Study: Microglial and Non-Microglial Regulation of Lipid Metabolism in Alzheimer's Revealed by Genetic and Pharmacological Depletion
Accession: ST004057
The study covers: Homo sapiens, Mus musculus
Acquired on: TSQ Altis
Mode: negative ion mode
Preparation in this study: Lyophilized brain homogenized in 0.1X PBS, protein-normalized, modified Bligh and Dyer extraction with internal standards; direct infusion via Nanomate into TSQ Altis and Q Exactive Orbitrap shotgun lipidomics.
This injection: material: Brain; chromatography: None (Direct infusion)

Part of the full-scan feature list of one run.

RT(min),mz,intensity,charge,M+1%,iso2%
0.68,786.7,9.2e4,-,-,-
0.68,879.4,7.0e4,-,-,-
0.68,636.0,6.0e4,-,-,-
0.68,829.5,5.8e4,-,-,-
0.68,971.6,5.3e4,-,-,-
0.68,803.0,5.1e4,-,-,-
0.68,938.0,4.5e4,-,-,-
0.68,656.8,4.2e4,-,-,-
0.68,995.6,3.2e4,-,-,-
0.68,943.7,2.7e4,-,-,-
0.69,861.8,7.5e4,-,-,-
0.69,603.3,6.4e4,-,-,-
0.69,735.0,5.0e4,-,-,-
0.69,895.4,4.8e4,-,-,-
0.69,626.6,4.6e4,-,-,-
0.69,871.9,4.6e4,-,-,-
0.69,909.1,4.2e4,-,-,-
0.69,904.9,4.1e4,-,-,-
0.69,994.2,4.0e4,-,-,-
0.69,697.9,3.5e4,-,-,-
0.71,733.5,5.0e4,-,-,-
0.71,652.2,4.4e4,-,-,-
0.71,955.6,4.4e4,-,-,-
0.71,962.5,4.0e4,-,-,-
0.71,697.5,3.9e4,-,-,-
0.71,977.8,3.8e4,-,-,-
0.71,981.0,3.4e4,-,-,-
0.71,951.0,2.5e4,-,-,-
0.71,999.5,2.4e4,-,-,-
0.72,718.0,9.5e4,-,-,-
0.72,714.4,7.1e4,-,-,-
0.72,737.2,6.9e4,-,-,-
0.72,798.0,6.8e4,-,-,-
0.72,632.8,4.5e4,-,-,-
0.72,671.5,4.5e4,-,-,-
0.72,650.1,4.3e4,-,-,-
0.72,665.2,3.3e4,-,-,-
0.73,805.0,5.6e4,-,-,-
0.73,867.5,5.5e4,-,-,-
0.73,855.6,5.4e4,-,-,-
0.73,670.2,5.3e4,-,-,-
0.73,952.0,4.6e4,-,-,-
0.73,984.1,4.1e4,-,-,-
0.73,935.3,3.4e4,-,-,-
0.73,925.8,3.2e4,-,-,-
0.75,755.8,6.7e4,-,-,-
0.75,699.3,6.5e4,-,-,-
0.75,669.5,5.1e4,-,-,-
0.75,703.6,5.0e4,-,-,-
0.75,802.0,4.2e4,-,-,-
0.75,974.1,3.9e4,-,-,-
0.76,783.5,1.2e5,-,-,-
0.76,724.4,9.6e4,-,-,-
0.76,863.8,9.4e4,-,-,-
0.76,986.5,8.9e4,-,-,-
0.76,737.5,8.5e4,-,-,-
0.76,733.0,5.8e4,-,-,-
0.76,704.3,5.1e4,-,-,-
0.76,647.4,5.0e4,-,-,-
0.76,982.1,4.7e4,-,-,-
0.76,653.6,4.4e4,-,-,-
0.76,707.4,4.4e4,-,-,-
0.76,960.8,4.4e4,-,-,-
0.76,967.8,4.3e4,-,-,-
0.76,929.6,4.2e4,-,-,-
0.76,893.0,4.0e4,-,-,-
0.76,992.4,3.5e4,-,-,-
0.78,760.0,7.1e4,-,-,-
0.78,830.1,5.9e4,-,-,-
0.78,654.3,5.9e4,-,-,-
0.78,638.1,5.9e4,-,-,-
0.78,664.3,4.6e4,-,-,-
0.78,895.0,4.4e4,-,-,-
0.78,627.5,4.1e4,-,-,-
0.78,931.1,4.1e4,-,-,-
0.78,677.5,4.1e4,-,-,-
0.78,986.0,3.3e4,-,-,-
0.79,676.9,5.7e4,-,-,-
0.79,671.9,5.6e4,-,-,-
0.79,691.0,5.6e4,-,-,-
0.79,714.9,5.3e4,-,-,-
0.79,625.6,4.0e4,-,-,-
0.79,642.3,4.0e4,-,-,-
0.79,934.1,3.7e4,-,-,-
0.80,811.4,1.0e5,-,-,-
0.80,916.4,5.2e4,-,-,-
0.80,646.0,4.8e4,-,-,-
0.80,644.2,4.4e4,-,-,-
0.80,689.9,4.0e4,-,-,-
0.80,950.2,3.8e4,-,-,-
0.80,928.1,3.4e4,-,-,-
0.82,721.9,1.1e5,-,-,-
0.82,781.5,7.4e4,-,-,-
0.82,617.4,4.2e4,-,-,-
0.83,754.1,1.0e5,-,-,-
0.83,659.4,6.9e4,-,-,-
0.83,881.7,5.1e4,-,-,-
0.83,655.2,5.0e4,-,-,-
0.83,641.9,4.8e4,-,-,-
0.83,911.5,4.6e4,-,-,-
0.83,941.6,3.8e4,-,-,-
0.84,756.6,1.0e5,-,-,-
0.84,883.1,6.9e4,-,-,-
0.84,938.8,4.2e4,-,-,-
0.84,929.2,3.8e4,-,-,-
0.86,866.2,8.4e4,-,-,-
0.86,691.3,5.1e4,-,-,-
0.86,869.0,5.0e4,1,68,-
0.86,921.7,4.8e4,-,-,-
0.86,899.8,4.2e4,-,-,-
0.86,916.0,2.7e4,-,-,-
0.87,859.1,6.6e4,-,-,-
0.87,849.1,6.2e4,-,-,-
0.87,618.3,5.3e4,-,-,-
0.87,626.6,4.6e4,-,-,-
0.87,851.9,3.9e4,-,-,-
0.87,892.0,3.5e4,-,-,-
0.88,703.4,5.8e4,-,-,-
0.88,704.0,5.1e4,-,-,-
0.88,961.9,3.3e4,-,-,-
0.88,981.5,3.1e4,-,-,-
0.90,732.0,7.0e4,-,-,-
0.90,692.7,5.8e4,-,-,-
0.90,831.1,5.8e4,-,-,-
0.90,634.1,4.1e4,-,-,-
0.91,680.1,5.7e4,-,-,-
0.91,609.5,5.2e4,-,-,-
0.91,997.9,2.6e4,-,-,-
0.92,603.0,7.4e4,-,-,-
0.92,921.2,4.6e4,-,-,-
0.92,961.0,3.6e4,-,-,-
0.94,654.5,5.7e4,-,-,-
